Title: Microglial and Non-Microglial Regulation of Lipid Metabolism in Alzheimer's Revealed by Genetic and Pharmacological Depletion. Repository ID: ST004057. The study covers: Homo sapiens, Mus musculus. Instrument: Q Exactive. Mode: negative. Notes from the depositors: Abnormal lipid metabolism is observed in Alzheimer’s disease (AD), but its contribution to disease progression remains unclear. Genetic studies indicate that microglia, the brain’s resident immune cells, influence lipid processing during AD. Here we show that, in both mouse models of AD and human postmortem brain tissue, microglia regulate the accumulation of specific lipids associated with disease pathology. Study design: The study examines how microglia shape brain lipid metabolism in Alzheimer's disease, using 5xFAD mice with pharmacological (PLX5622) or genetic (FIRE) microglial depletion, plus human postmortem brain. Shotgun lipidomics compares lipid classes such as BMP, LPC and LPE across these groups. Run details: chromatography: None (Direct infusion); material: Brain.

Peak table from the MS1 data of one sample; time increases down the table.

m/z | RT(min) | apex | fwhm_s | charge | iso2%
893.617 | 1.79 | 9.3e4 | 4 | - | -
898.505 | 1.79 | 7.5e4 | 5 | - | -
753.559 | 1.80 | 8.6e4 | 8 | - | -
747.432 | 1.81 | 7.9e4 | 6 | - | -
818.579 | 1.81 | 8.2e4 | 10 | - | -
855.520 | 1.83 | 7.7e4 | 2 | - | -
807.675 | 1.84 | 9.5e4 | 9 | - | -
591.400 | 1.84 | 8.1e4 | 8 | - | -
655.504 | 1.85 | 8.1e4 | 4 | - | -
821.932 | 1.86 | 9.7e4 | 4 | - | -
500.252 | 1.88 | 8.2e4 | 2 | - | -
876.525 | 1.88 | 8.0e4 | 4 | - | -
786.928 | 1.88 | 9.7e4 | 4 | - | -
702.541 | 1.89 | 9.8e4 | 15 | - | -
747.432 | 1.92 | 1.0e5 | 8 | - | -
558.952 | 1.92 | 9.6e4 | 6 | - | -
821.466 | 1.93 | 8.6e4 | 8 | - | -
953.835 | 1.94 | 8.2e4 | 13 | - | -
873.593 | 1.94 | 8.6e4 | 2 | - | -
778.534 | 1.95 | 1.0e5 | 5 | - | -
568.265 | 1.96 | 1.0e5 | 10 | - | -
586.957 | 1.96 | 1.0e5 | 6 | - | -
809.933 | 1.96 | 8.8e4 | 8 | - | -
923.609 | 1.96 | 8.8e4 | 6 | - | -
849.593 | 1.97 | 8.6e4 | 5 | - | -
753.558 | 1.97 | 7.7e4 | 3 | - | -
818.579 | 1.99 | 1.0e5 | 9 | - | -
878.635 | 1.99 | 9.8e4 | 4 | - | -
758.931 | 2.01 | 8.6e4 | 6 | - | -
655.504 | 2.01 | 8.4e4 | 5 | - | -
759.469 | 2.01 | 8.2e4 | 4 | - | -
606.886 | 2.01 | 7.6e4 | 5 | - | -
890.680 | 2.01 | 9.7e4 | 20 | - | -
626.525 | 2.01 | 8.2e4 | 3 | - | -
670.939 | 2.02 | 9.2e4 | 14 | - | -
552.955 | 2.02 | 8.4e4 | 5 | - | -
809.562 | 2.03 | 9.8e4 | 13 | - | -
610.448 | 2.03 | 8.4e4 | 3 | - | -
643.444 | 2.03 | 8.1e4 | 6 | - | -
893.617 | 2.04 | 9.5e4 | 9 | - | -
751.425 | 2.05 | 1.0e5 | 23 | - | -
822.479 | 2.05 | 9.5e4 | 5 | - | -
786.927 | 2.06 | 8.9e4 | 6 | - | -
895.577 | 2.07 | 1.0e5 | 7 | - | -
819.571 | 2.07 | 9.5e4 | 5 | - | -
884.444 | 2.07 | 8.9e4 | 10 | - | -
590.497 | 2.08 | 7.5e4 | 4 | - | -
770.566 | 2.08 | 9.1e4 | 8 | - | -
685.588 | 2.08 | 9.0e4 | 6 | - | -
852.638 | 2.08 | 8.4e4 | 6 | - | -
746.408 | 2.11 | 9.4e4 | 4 | - | -
641.524 | 2.11 | 9.2e4 | 5 | - | -
786.944 | 2.11 | 7.8e4 | 4 | - | -
776.433 | 2.13 | 9.8e4 | 4 | - | -
876.525 | 2.13 | 9.1e4 | 4 | - | -
754.549 | 2.13 | 8.9e4 | 4 | - | -
898.506 | 2.13 | 6.8e4 | 2 | - | -
887.843 | 2.16 | 9.9e4 | 5 | - | -
890.680 | 2.17 | 7.9e4 | 3 | - | -
806.498 | 2.18 | 9.7e4 | 5 | - | -
910.934 | 2.18 | 7.1e4 | 4 | - | -
874.649 | 2.19 | 9.8e4 | 6 | - | -
904.514 | 2.20 | 7.5e4 | 4 | - | -
538.956 | 2.21 | 9.8e4 | 5 | - | -
856.533 | 2.21 | 8.3e4 | 5 | - | -
919.596 | 2.21 | 6.9e4 | 4 | - | -
923.609 | 2.22 | 9.7e4 | 14 | - | -
786.944 | 2.23 | 9.2e4 | 4 | - | -
855.933 | 2.24 | 1.0e5 | 16 | - | -
770.566 | 2.25 | 9.0e4 | 3 | - | -
818.933 | 2.26 | 1.0e5 | 9 | - | -
855.520 | 2.26 | 9.9e4 | 7 | - | -
641.525 | 2.26 | 9.4e4 | 5 | - | -
599.317 | 2.26 | 8.1e4 | 4 | - | -
755.941 | 2.26 | 7.9e4 | 5 | - | -
988.924 | 2.27 | 7.2e4 | 6 | - | -
879.497 | 2.28 | 9.3e4 | 11 | - | -
856.497 | 2.29 | 8.8e4 | 12 | - | -
975.917 | 2.29 | 9.3e4 | 6 | - | -
528.447 | 2.29 | 9.0e4 | 5 | - | -
610.448 | 2.29 | 8.5e4 | 5 | - | -
579.445 | 2.29 | 8.5e4 | 4 | - | -
821.465 | 2.30 | 1.0e5 | 10 | - | -
838.536 | 2.32 | 1.0e5 | 7 | - | -
608.949 | 2.33 | 9.7e4 | 8 | - | -
575.944 | 2.34 | 9.3e4 | 9 | - | -
845.606 | 2.34 | 9.1e4 | 17 | - | -
866.499 | 2.34 | 8.6e4 | 9 | - | -
818.579 | 2.35 | 1.0e5 | 9 | - | -
738.943 | 2.35 | 7.7e4 | 3 | - | -
606.886 | 2.35 | 9.4e4 | 4 | - | -
629.373 | 2.36 | 9.7e4 | 4 | - | -
861.545 | 2.38 | 9.1e4 | 9 | - | -
847.502 | 2.38 | 7.7e4 | 3 | - | -
686.950 | 2.39 | 1.0e5 | 5 | - | -
610.448 | 2.40 | 9.6e4 | 6 | - | -
867.666 | 2.40 | 9.1e4 | 5 | - | -
747.432 | 2.40 | 8.6e4 | 3 | - | -
872.516 | 2.41 | 9.7e4 | 3 | - | -
633.501 | 2.41 | 9.7e4 | 3 | - | -
895.577 | 2.41 | 9.2e4 | 10 | - | -
874.649 | 2.41 | 9.0e4 | 8 | - | -
779.476 | 2.41 | 8.3e4 | 7 | - | -
714.504 | 2.42 | 1.0e5 | 4 | - | -
702.541 | 2.42 | 9.7e4 | 13 | - | -
758.930 | 2.43 | 1.0e5 | 7 | - | -
805.471 | 2.44 | 9.6e4 | 15 | - | -
577.260 | 2.44 | 8.9e4 | 9 | - | -
501.279 | 2.45 | 8.4e4 | 9 | - | -
893.617 | 2.46 | 8.1e4 | 3 | - | -
838.536 | 2.47 | 9.0e4 | 8 | - | -
538.956 | 2.48 | 9.3e4 | 7 | - | -
768.953 | 2.48 | 8.9e4 | 6 | - | -
534.952 | 2.49 | 9.8e4 | 6 | - | -
638.949 | 2.49 | 8.0e4 | 4 | - | -
686.950 | 2.49 | 8.7e4 | 6 | - | -
659.517 | 2.50 | 9.5e4 | 3 | - | -
919.596 | 2.50 | 8.2e4 | 5 | - | -
579.445 | 2.53 | 9.0e4 | 7 | - | -
500.252 | 2.53 | 7.7e4 | 5 | - | -
747.431 | 2.54 | 1.0e5 | 5 | - | -
821.932 | 2.55 | 8.8e4 | 5 | - | -
778.534 | 2.56 | 1.0e5 | 4 | - | -
810.596 | 2.56 | 1.0e5 | 16 | - | -
641.524 | 2.57 | 9.8e4 | 17 | - | -
560.452 | 2.57 | 9.0e4 | 5 | - | -
753.559 | 2.57 | 8.8e4 | 2 | - | -
889.668 | 2.58 | 9.4e4 | 5 | - | -
820.539 | 2.58 | 8.0e4 | 4 | - | -
776.477 | 2.60 | 9.9e4 | 6 | - | -
734.530 | 2.60 | 9.4e4 | 10 | - | -
866.515 | 2.60 | 8.5e4 | 4 | - | -
847.502 | 2.61 | 9.9e4 | 10 | - | -
702.540 | 2.63 | 1.0e5 | 4 | - | -
538.956 | 2.63 | 1.0e5 | 5 | - | -
818.579 | 2.63 | 9.2e4 | 6 | - | -
912.456 | 2.66 | 9.2e4 | 9 | - | -
776.477 | 2.67 | 8.9e4 | 4 | - | -
760.483 | 2.67 | 8.4e4 | 6 | - | -
776.495 | 2.68 | 1.0e5 | 4 | - | -
604.513 | 2.68 | 9.2e4 | 3 | - | -
628.379 | 2.68 | 9.2e4 | 8 | - | -
638.949 | 2.69 | 1.0e5 | 6 | - | -
552.955 | 2.69 | 7.9e4 | 3 | - | -
560.451 | 2.70 | 1.0e5 | 4 | - | -
806.498 | 2.70 | 9.3e4 | 4 | - | -
849.593 | 2.70 | 8.9e4 | 4 | - | -
870.618 | 2.70 | 8.7e4 | 10 | - | -
760.944 | 2.70 | 8.6e4 | 8 | - | -
658.946 | 2.70 | 8.5e4 | 3 | - | -
872.516 | 2.72 | 8.1e4 | 5 | - | -
501.279 | 2.72 | 7.6e4 | 3 | - | -
632.445 | 2.74 | 9.8e4 | 7 | - | -
738.942 | 2.75 | 9.7e4 | 7 | - | -
895.577 | 2.76 | 8.8e4 | 8 | - | -
572.478 | 2.77 | 9.8e4 | 18 | - | -
855.520 | 2.77 | 9.6e4 | 6 | - | -
800.562 | 2.78 | 9.9e4 | 16 | - | -
877.668 | 2.78 | 8.7e4 | 4 | - | -
818.933 | 2.78 | 8.1e4 | 3 | - | -
606.886 | 2.80 | 8.5e4 | 4 | - | -
552.955 | 2.82 | 8.8e4 | 8 | - | -
779.477 | 2.83 | 9.8e4 | 9 | - | -
760.483 | 2.84 | 8.9e4 | 6 | - | -
510.455 | 2.84 | 8.4e4 | 9 | - | -
633.501 | 2.85 | 9.8e4 | 20 | - | -
876.525 | 2.85 | 8.2e4 | 3 | - | -
743.438 | 2.85 | 7.4e4 | 4 | - | -
545.318 | 2.86 | 9.6e4 | 7 | - | -
821.932 | 2.86 | 9.5e4 | 6 | - | -
806.497 | 2.86 | 8.4e4 | 8 | - | -
916.506 | 2.87 | 8.5e4 | 6 | - | -
538.956 | 2.87 | 8.5e4 | 5 | - | -
879.497 | 2.90 | 9.2e4 | 4 | - | -
870.618 | 2.90 | 8.9e4 | 5 | - | -
847.502 | 2.90 | 8.6e4 | 13 | - | -
754.512 | 2.90 | 1.0e5 | 8 | - | -
577.260 | 2.90 | 7.8e4 | 5 | - | -
608.949 | 2.91 | 1.0e5 | 4 | - | -
830.623 | 2.91 | 9.2e4 | 5 | - | -
741.500 | 2.94 | 1.0e5 | 6 | - | -
906.593 | 2.94 | 8.6e4 | 4 | - | -
604.513 | 2.94 | 8.5e4 | 4 | - | -
855.520 | 2.94 | 7.1e4 | 5 | - | -
641.525 | 2.97 | 9.3e4 | 14 | - | -
833.515 | 2.97 | 1.0e5 | 12 | - | -
755.941 | 2.98 | 7.8e4 | 4 | - | -
800.562 | 2.99 | 9.1e4 | 7 | - | -
691.941 | 3.00 | 1.0e5 | 8 | - | -
845.606 | 3.00 | 1.0e5 | 11 | - | -
606.886 | 3.00 | 6.3e4 | 4 | - | -
702.541 | 3.01 | 9.3e4 | 4 | - | -
780.407 | 3.03 | 9.6e4 | 4 | - | -
898.485 | 3.04 | 9.4e4 | 16 | - | -
832.540 | 3.04 | 8.7e4 | 4 | - | -
608.949 | 3.04 | 8.3e4 | 4 | - | -
579.445 | 3.04 | 1.0e5 | 25 | - | -
582.434 | 3.04 | 9.9e4 | 5 | - | -
741.500 | 3.04 | 9.2e4 | 7 | - | -
904.513 | 3.04 | 8.6e4 | 3 | - | -
684.471 | 3.04 | 8.1e4 | 5 | - | -
861.544 | 3.05 | 9.8e4 | 4 | - | -
988.924 | 3.05 | 9.7e4 | 5 | - | -
770.566 | 3.05 | 9.1e4 | 9 | - | -
659.516 | 3.05 | 8.9e4 | 9 | - | -
538.956 | 3.05 | 8.9e4 | 9 | - | -
855.519 | 3.06 | 1.0e5 | 4 | - | -
599.317 | 3.06 | 9.1e4 | 5 | - | -
895.577 | 3.08 | 9.8e4 | 3 | - | -
747.432 | 3.11 | 9.3e4 | 3 | - | -
569.439 | 3.12 | 9.5e4 | 27 | - | -
809.932 | 3.14 | 8.0e4 | 4 | - | -
691.941 | 3.15 | 1.0e5 | 3 | - | -
558.952 | 3.15 | 9.1e4 | 6 | - | -
887.844 | 3.15 | 8.9e4 | 6 | - | -
702.540 | 3.17 | 1.0e5 | 4 | - | -
641.945 | 3.17 | 9.8e4 | 4 | - | -
991.913 | 3.17 | 9.8e4 | 5 | - | -
730.562 | 3.17 | 9.7e4 | 7 | - | -
753.559 | 3.17 | 9.2e4 | 7 | - | -
632.445 | 3.17 | 9.0e4 | 6 | - | -
786.943 | 3.17 | 8.8e4 | 3 | - | -
838.536 | 3.17 | 8.8e4 | 6 | - | -
902.635 | 3.17 | 8.3e4 | 4 | - | -
810.596 | 3.17 | 8.2e4 | 6 | - | -
814.719 | 3.17 | 8.1e4 | 4 | - | -
508.955 | 3.17 | 7.9e4 | 4 | - | -
568.265 | 3.17 | 9.6e4 | 5 | - | -
641.525 | 3.17 | 9.2e4 | 6 | - | -
802.493 | 3.17 | 9.0e4 | 3 | - | -
818.933 | 3.17 | 8.1e4 | 2 | - | -
891.921 | 3.18 | 9.6e4 | 5 | - | -
809.588 | 3.18 | 9.2e4 | 3 | - | -
866.500 | 3.18 | 9.2e4 | 3 | - | -
772.582 | 3.18 | 8.9e4 | 3 | - | -
834.575 | 3.18 | 8.0e4 | 4 | - | -
567.947 | 3.18 | 7.4e4 | 4 | - | -
988.924 | 3.20 | 9.2e4 | 4 | - | -
633.501 | 3.20 | 8.5e4 | 5 | - | -
923.608 | 3.21 | 9.5e4 | 11 | - | -
534.952 | 3.21 | 9.5e4 | 7 | - | -
680.507 | 3.22 | 9.5e4 | 5 | - | -
807.675 | 3.22 | 8.6e4 | 13 | - | -
655.504 | 3.23 | 8.4e4 | 8 | - | -
785.486 | 3.24 | 9.2e4 | 8 | - | -
786.944 | 3.24 | 9.9e4 | 2 | - | -
755.941 | 3.24 | 8.3e4 | 5 | - | -
919.596 | 3.26 | 8.1e4 | 6 | - | -
830.624 | 3.28 | 9.3e4 | 4 | - | -
833.502 | 3.29 | 1.0e5 | 4 | - | -
874.649 | 3.29 | 1.0e5 | 5 | - | -
872.516 | 3.30 | 9.3e4 | 4 | - | -
780.408 | 3.30 | 9.1e4 | 17 | - | -
878.517 | 3.30 | 8.3e4 | 4 | - | -
800.562 | 3.30 | 8.1e4 | 5 | - | -
834.575 | 3.31 | 9.5e4 | 5 | - | -
538.956 | 3.31 | 9.0e4 | 4 | - | -
691.941 | 3.31 | 8.7e4 | 6 | - | -
836.923 | 3.33 | 9.7e4 | 7 | - | -
818.579 | 3.33 | 9.4e4 | 10 | - | -
734.530 | 3.34 | 8.6e4 | 4 | - | -
747.432 | 3.34 | 8.2e4 | 4 | - | -
819.571 | 3.34 | 7.9e4 | 5 | - | -
889.668 | 3.36 | 9.1e4 | 7 | - | -
579.445 | 3.37 | 9.7e4 | 11 | - | -
754.512 | 3.37 | 9.7e4 | 4 | - | -
890.680 | 3.37 | 9.4e4 | 16 | - | -
632.445 | 3.37 | 9.0e4 | 13 | - | -
746.557 | 3.38 | 1.0e5 | 8 | - | -
508.955 | 3.38 | 8.7e4 | 11 | - | -
988.925 | 3.38 | 8.2e4 | 3 | - | -
856.498 | 3.39 | 9.7e4 | 5 | - | -
921.845 | 3.41 | 9.7e4 | 9 | - | -
830.624 | 3.41 | 9.6e4 | 8 | - | -
754.549 | 3.41 | 8.5e4 | 8 | - | -
809.562 | 3.41 | 7.8e4 | 10 | - | -
923.608 | 3.42 | 9.9e4 | 6 | - | -
584.948 | 3.42 | 9.8e4 | 6 | - | -
501.279 | 3.42 | 8.7e4 | 6 | - | -
904.513 | 3.43 | 9.4e4 | 4 | - | -
809.587 | 3.43 | 9.1e4 | 4 | - | -
823.540 | 3.44 | 9.8e4 | 7 | - | -
770.566 | 3.45 | 8.7e4 | 6 | - | -
715.565 | 3.45 | 9.9e4 | 4 | - | -
568.265 | 3.48 | 9.5e4 | 13 | - | -
755.941 | 3.48 | 8.2e4 | 5 | - | -
838.536 | 3.49 | 1.0e5 | 5 | - | -
889.669 | 3.49 | 7.3e4 | 4 | - | -
538.956 | 3.50 | 7.3e4 | 5 | - | -
872.516 | 3.51 | 8.3e4 | 6 | - | -
760.582 | 3.52 | 1.0e5 | 19 | - | -
545.318 | 3.52 | 8.7e4 | 5 | - | -
760.483 | 3.52 | 7.7e4 | 5 | - | -
768.953 | 3.52 | 8.8e4 | 6 | - | -
877.669 | 3.52 | 8.6e4 | 8 | - | -
604.513 | 3.52 | 8.0e4 | 4 | - | -
880.607 | 3.53 | 9.9e4 | 12 | - | -
851.493 | 3.53 | 9.0e4 | 7 | - | -
718.535 | 3.54 | 1.0e5 | 5 | - | -
715.566 | 3.54 | 9.2e4 | 4 | - | -
746.555 | 3.55 | 8.8e4 | 4 | - | -
856.496 | 3.56 | 1.0e5 | 5 | - | -
820.602 | 3.56 | 8.9e4 | 5 | - | -
818.579 | 3.57 | 8.9e4 | 7 | - | -
501.279 | 3.57 | 8.7e4 | 6 | - | -
579.445 | 3.58 | 8.4e4 | 3 | - | -
800.562 | 3.60 | 9.4e4 | 7 | - | -
572.478 | 3.60 | 9.2e4 | 4 | - | -
818.933 | 3.61 | 9.4e4 | 8 | - | -
876.524 | 3.62 | 8.7e4 | 6 | - | -
855.520 | 3.63 | 1.0e5 | 12 | - | -
584.948 | 3.64 | 9.6e4 | 7 | - | -
659.517 | 3.65 | 1.0e5 | 17 | - | -
945.501 | 3.65 | 7.1e4 | 3 | - | -
814.719 | 3.65 | 1.0e5 | 6 | - | -
545.318 | 3.65 | 1.0e5 | 3 | - | -
667.941 | 3.65 | 9.3e4 | 8 | - | -
747.431 | 3.65 | 7.6e4 | 6 | - | -
741.938 | 3.65 | 7.3e4 | 7 | - | -
655.504 | 3.65 | 7.0e4 | 8 | - | -
851.609 | 3.67 | 9.6e4 | 6 | - | -
836.923 | 3.68 | 1.0e5 | 14 | - | -
872.516 | 3.68 | 9.7e4 | 3 | - | -
898.484 | 3.68 | 9.1e4 | 31 | - | -
776.477 | 3.68 | 8.8e4 | 6 | - | -
912.456 | 3.73 | 9.1e4 | 4 | - | -
689.482 | 3.75 | 8.0e4 | 6 | - | -
818.579 | 3.76 | 9.2e4 | 5 | - | -
820.602 | 3.77 | 7.8e4 | 7 | - | -
655.504 | 3.77 | 7.2e4 | 5 | - | -
545.318 | 3.78 | 8.9e4 | 7 | - | -
715.564 | 3.79 | 1.0e5 | 8 | - | -
866.499 | 3.79 | 1.0e5 | 5 | - | -
809.562 | 3.79 | 9.5e4 | 4 | - | -
534.952 | 3.79 | 9.4e4 | 4 | - | -
667.941 | 3.80 | 9.8e4 | 3 | - | -
660.445 | 3.81 | 9.0e4 | 7 | - | -
579.445 | 3.83 | 9.9e4 | 7 | - | -
946.577 | 3.83 | 9.9e4 | 2 | - | -
781.512 | 3.83 | 9.9e4 | 13 | - | -
528.447 | 3.83 | 9.8e4 | 23 | - | -
760.944 | 3.83 | 9.0e4 | 6 | - | -
778.534 | 3.84 | 9.2e4 | 7 | - | -
807.675 | 3.86 | 1.0e5 | 5 | - | -
770.566 | 3.86 | 9.0e4 | 6 | - | -
872.516 | 3.86 | 9.0e4 | 6 | - | -
572.478 | 3.86 | 1.0e5 | 3 | - | -
568.265 | 3.87 | 8.6e4 | 4 | - | -
510.455 | 3.87 | 7.9e4 | 4 | - | -
751.425 | 3.88 | 8.3e4 | 11 | - | -
988.925 | 3.89 | 7.7e4 | 7 | - | -
923.608 | 3.90 | 8.4e4 | 5 | - | -
945.501 | 3.90 | 7.3e4 | 6 | - | -
575.944 | 3.92 | 1.0e5 | 8 | - | -
834.945 | 3.92 | 9.6e4 | 7 | - | -
870.618 | 3.92 | 8.4e4 | 3 | - | -
755.941 | 3.93 | 9.4e4 | 3 | - | -
582.434 | 3.94 | 1.0e5 | 8 | - | -
910.460 | 3.94 | 8.9e4 | 8 | - | -
780.408 | 3.95 | 8.0e4 | 4 | - | -
